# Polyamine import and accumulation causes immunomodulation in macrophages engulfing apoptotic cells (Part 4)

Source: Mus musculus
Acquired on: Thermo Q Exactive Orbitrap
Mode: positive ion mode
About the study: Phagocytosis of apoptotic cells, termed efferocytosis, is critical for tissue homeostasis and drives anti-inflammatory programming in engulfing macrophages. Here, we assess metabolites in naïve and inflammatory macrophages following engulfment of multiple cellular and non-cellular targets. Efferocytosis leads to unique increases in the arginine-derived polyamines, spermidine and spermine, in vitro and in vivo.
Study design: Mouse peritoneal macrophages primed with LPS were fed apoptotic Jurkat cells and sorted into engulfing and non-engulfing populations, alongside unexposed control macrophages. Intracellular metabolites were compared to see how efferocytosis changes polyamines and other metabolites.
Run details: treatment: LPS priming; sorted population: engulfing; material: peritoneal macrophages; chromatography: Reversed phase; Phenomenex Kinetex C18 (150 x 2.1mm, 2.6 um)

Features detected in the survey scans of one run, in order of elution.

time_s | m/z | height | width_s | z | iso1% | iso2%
271 | 105.520 | 1.9e5 | 22 | - | - | -
271 | 179.063 | 6.5e4 | 4 | - | - | -
271 | 153.055 | 7.8e4 | 21 | - | - | -
272 | 90.009 | 1.6e5 | 3 | - | - | -
272 | 201.972 | 1.0e5 | 19 | - | - | -
272 | 224.988 | 8.1e4 | 4 | - | - | -
272 | 260.923 | 7.8e4 | 3 | - | - | -
272 | 183.101 | 7.5e4 | 5 | - | - | -
272 | 124.039 | 1.4e5 | 10 | - | - | -
272 | 173.977 | 7.9e4 | 18 | - | - | -
272 | 101.509 | 7.7e4 | 2 | - | - | -
272 | 98.962 | 9.4e4 | 11 | - | - | -
272 | 264.872 | 7.0e4 | 3 | - | - | -
273 | 248.900 | 1.0e5 | 34 | - | - | -
273 | 199.132 | 7.6e4 | 7 | - | - | -
273 | 238.999 | 7.1e4 | 4 | - | - | -
273 | 298.876 | 8.4e4 | 4 | - | - | -
273 | 173.984 | 8.3e4 | 7 | - | - | -
273 | 112.062 | 7.3e4 | 7 | - | - | -
273 | 344.013 | 6.9e4 | 3 | - | - | -
273 | 193.998 | 7.4e4 | 3 | - | - | -
273 | 162.967 | 6.5e4 | 3 | - | - | -
274 | 159.149 | 6.3e4 | 3 | - | - | -
274 | 90.009 | 1.4e5 | 3 | - | - | -
275 | 122.068 | 1.3e5 | 32 | - | - | -
275 | 159.976 | 8.2e4 | 3 | - | - | -
275 | 171.959 | 6.3e4 | 2 | - | - | -
275 | 102.536 | 4.3e5 | 5 | - | - | -
275 | 138.980 | 8.5e4 | 15 | - | - | -
275 | 314.848 | 7.6e4 | 7 | - | - | -
275 | 137.082 | 7.3e4 | 9 | - | - | -
276 | 104.529 | 8.8e4 | 2 | - | - | -
276 | 101.509 | 7.7e4 | 21 | - | - | -
276 | 124.039 | 1.8e5 | 3 | - | - | -
277 | 114.961 | 7.0e4 | 4 | - | - | -
277 | 109.516 | 1.0e5 | 15 | - | - | -
277 | 95.523 | 9.0e4 | 12 | - | - | -
277 | 119.090 | 7.4e4 | 5 | - | - | -
277 | 113.968 | 1.3e5 | 8 | - | - | -
277 | 178.975 | 9.0e4 | 16 | - | - | -
277 | 164.070 | 8.3e4 | 1 | - | - | -
277 | 277.859 | 8.1e4 | 3 | - | - | -
277 | 115.039 | 7.9e4 | 7 | - | - | -
277 | 298.876 | 7.8e4 | 6 | - | - | -
277 | 239.000 | 7.2e4 | 3 | - | - | -
277 | 119.086 | 7.1e4 | 4 | - | - | -
277 | 179.063 | 6.7e4 | 3 | - | - | -
277 | 176.952 | 6.6e4 | 3 | - | - | -
278 | 161.973 | 7.2e4 | 5 | - | - | -
278 | 184.989 | 8.9e4 | 12 | - | - | -
278 | 71.061 | 8.5e4 | 3 | - | - | -
278 | 90.977 | 8.0e4 | 3 | - | - | -
278 | 112.051 | 7.8e4 | 17 | - | - | -
278 | 194.979 | 6.9e4 | 1 | - | - | -
278 | 151.075 | 5.9e4 | 2 | - | - | -
278 | 226.974 | 6.8e4 | 3 | - | - | -
279 | 147.989 | 6.3e4 | 5 | - | - | -
279 | 113.960 | 1.5e5 | 8 | - | - | -
279 | 124.039 | 1.4e5 | 3 | - | - | -
279 | 111.067 | 6.9e4 | 16 | - | - | -
279 | 136.112 | 6.2e4 | 3 | - | - | -
279 | 110.017 | 1.1e5 | 5 | - | - | -
279 | 117.074 | 8.0e4 | 9 | - | - | -
279 | 295.896 | 7.5e4 | 2 | - | - | -
279 | 125.973 | 6.5e4 | 14 | - | - | -
280 | 197.117 | 6.0e4 | 2 | - | - | -
280 | 69.071 | 5.9e4 | 5 | - | - | -
280 | 131.070 | 5.8e4 | 3 | - | - | -
280 | 149.023 | 6.2e4 | 2 | - | - | -
280 | 102.536 | 4.0e5 | 3 | - | - | -
280 | 111.024 | 6.8e4 | 3 | - | - | -
281 | 211.169 | 6.6e4 | 12 | - | - | -
281 | 151.075 | 5.4e4 | 2 | - | - | -
281 | 129.055 | 6.3e4 | 4 | - | - | -
282 | 137.096 | 7.1e4 | 7 | - | - | -
282 | 136.112 | 6.1e4 | 2 | - | - | -
282 | 91.028 | 3.1e5 | 26 | - | - | -
282 | 124.039 | 1.3e5 | 6 | - | - | -
283 | 164.070 | 6.7e4 | 3 | - | - | -
283 | 136.087 | 6.4e4 | 3 | - | - | -
283 | 120.024 | 2.1e5 | 33 | - | - | -
283 | 144.138 | 8.0e4 | 17 | - | - | -
283 | 295.896 | 7.2e4 | 4 | - | - | -
283 | 161.973 | 6.9e4 | 3 | - | - | -
283 | 143.154 | 6.8e4 | 2 | - | - | -
283 | 193.998 | 6.0e4 | 3 | - | - | -
283 | 137.082 | 6.7e4 | 14 | - | - | -
283 | 143.963 | 5.7e4 | 3 | - | - | -
284 | 113.968 | 1.4e5 | 8 | - | - | -
284 | 154.985 | 1.1e5 | 2 | - | - | -
284 | 154.997 | 1.1e5 | 5 | - | - | -
284 | 331.914 | 8.4e4 | 10 | - | - | -
284 | 218.984 | 7.9e4 | 7 | - | - | -
284 | 102.128 | 7.4e4 | 6 | - | - | -
284 | 246.861 | 7.3e4 | 5 | - | - | -
284 | 197.117 | 7.2e4 | 3 | - | - | -
284 | 182.950 | 7.1e4 | 3 | - | - | -
284 | 367.990 | 7.0e4 | 4 | - | - | -
284 | 173.984 | 6.6e4 | 11 | - | - | -
285 | 109.065 | 6.5e4 | 3 | - | - | -
285 | 241.215 | 6.1e4 | 3 | - | - | -
286 | 158.154 | 7.3e4 | 7 | - | - | -
286 | 138.055 | 5.1e4 | 2 | - | - | -
286 | 98.516 | 1.4e5 | 6 | - | - | -
286 | 137.071 | 6.8e4 | 14 | - | - | -
286 | 97.029 | 6.0e4 | 4 | - | - | -
286 | 314.849 | 5.9e4 | 6 | - | - | -
286 | 159.102 | 7.8e4 | 17 | - | - | -
286 | 118.032 | 5.3e4 | 4 | - | - | -
287 | 142.122 | 6.8e4 | 7 | - | - | -
287 | 131.070 | 5.4e4 | 2 | - | - | -
287 | 190.984 | 5.3e4 | 3 | - | - | -
288 | 199.000 | 7.4e4 | 2 | - | - | -
288 | 141.964 | 8.2e4 | 2 | - | - | -
288 | 159.149 | 7.5e4 | 10 | - | - | -
288 | 288.918 | 6.9e4 | 5 | - | - | -
288 | 115.039 | 6.7e4 | 3 | - | - | -
288 | 116.082 | 5.5e4 | 3 | - | - | -
288 | 141.952 | 1.2e5 | 7 | - | - | -
288 | 217.998 | 7.1e4 | 7 | - | - | -
288 | 295.896 | 6.9e4 | 6 | - | - | -
288 | 143.154 | 6.7e4 | 6 | - | - | -
288 | 182.950 | 6.6e4 | 8 | - | - | -
288 | 330.914 | 5.8e4 | 6 | - | - | -
288 | 156.065 | 5.6e4 | 3 | - | - | -
288 | 117.102 | 5.6e4 | 3 | - | - | -
288 | 145.050 | 5.6e4 | 8 | - | - | -
288 | 289.888 | 5.4e4 | 2 | - | - | -
289 | 124.039 | 1.6e5 | 8 | - | - | -
289 | 276.026 | 7.9e4 | 10 | - | - | -
289 | 186.112 | 6.6e4 | 7 | - | - | -
289 | 141.102 | 5.8e4 | 7 | - | - | -
289 | 184.075 | 5.7e4 | 3 | - | - | -
290 | 151.075 | 6.0e4 | 5 | - | - | -
290 | 128.046 | 6.8e4 | 10 | - | - | -
290 | 173.977 | 6.6e4 | 4 | - | - | -
290 | 117.074 | 6.8e4 | 2 | - | - | -
291 | 111.044 | 7.0e4 | 15 | - | - | -
291 | 147.990 | 6.4e4 | 2 | - | - | -
291 | 267.901 | 5.2e4 | 3 | - | - | -
291 | 136.112 | 6.0e4 | 10 | - | - | -
291 | 331.915 | 6.6e4 | 6 | - | - | -
291 | 142.061 | 5.4e4 | 3 | - | - | -
292 | 253.010 | 7.0e4 | 3 | - | - | -
292 | 177.956 | 6.0e4 | 4 | - | - | -
292 | 214.003 | 5.5e4 | 3 | - | - | -
292 | 91.505 | 6.6e4 | 3 | - | - | -
292 | 168.989 | 5.9e4 | 3 | - | - | -
293 | 142.122 | 6.1e4 | 2 | - | - | -
293 | 113.968 | 1.0e5 | 8 | - | - | -
293 | 141.964 | 8.4e4 | 5 | - | - | -
293 | 119.090 | 7.1e4 | 8 | - | - | -
293 | 125.972 | 6.8e4 | 5 | - | - | -
293 | 170.081 | 6.6e4 | 2 | - | - | -
293 | 157.133 | 5.6e4 | 9 | - | - | -
293 | 316.914 | 5.6e4 | 2 | - | - | -
294 | 109.065 | 5.3e4 | 3 | - | - | -
294 | 367.990 | 7.2e4 | 5 | - | - | -
294 | 173.117 | 6.7e4 | 5 | - | - | -
294 | 144.138 | 6.7e4 | 7 | - | - | -
295 | 188.128 | 5.8e4 | 5 | - | - | -
295 | 113.961 | 9.2e4 | 7 | - | - | -
295 | 197.117 | 5.8e4 | 4 | - | - | -
296 | 159.975 | 6.3e4 | 3 | - | - | -
296 | 175.090 | 5.9e4 | 10 | - | - | -
296 | 129.958 | 5.9e4 | 4 | - | - | -
296 | 116.082 | 5.7e4 | 2 | - | - | -
296 | 98.962 | 5.3e4 | 2 | - | - | -
296 | 141.102 | 5.0e4 | 3 | - | - | -
297 | 211.169 | 6.6e4 | 5 | - | - | -
297 | 331.914 | 5.6e4 | 2 | - | - | -
297 | 113.035 | 5.0e4 | 4 | - | - | -
297 | 169.997 | 6.5e4 | 3 | - | - | -
298 | 98.017 | 6.4e4 | 2 | - | - | -
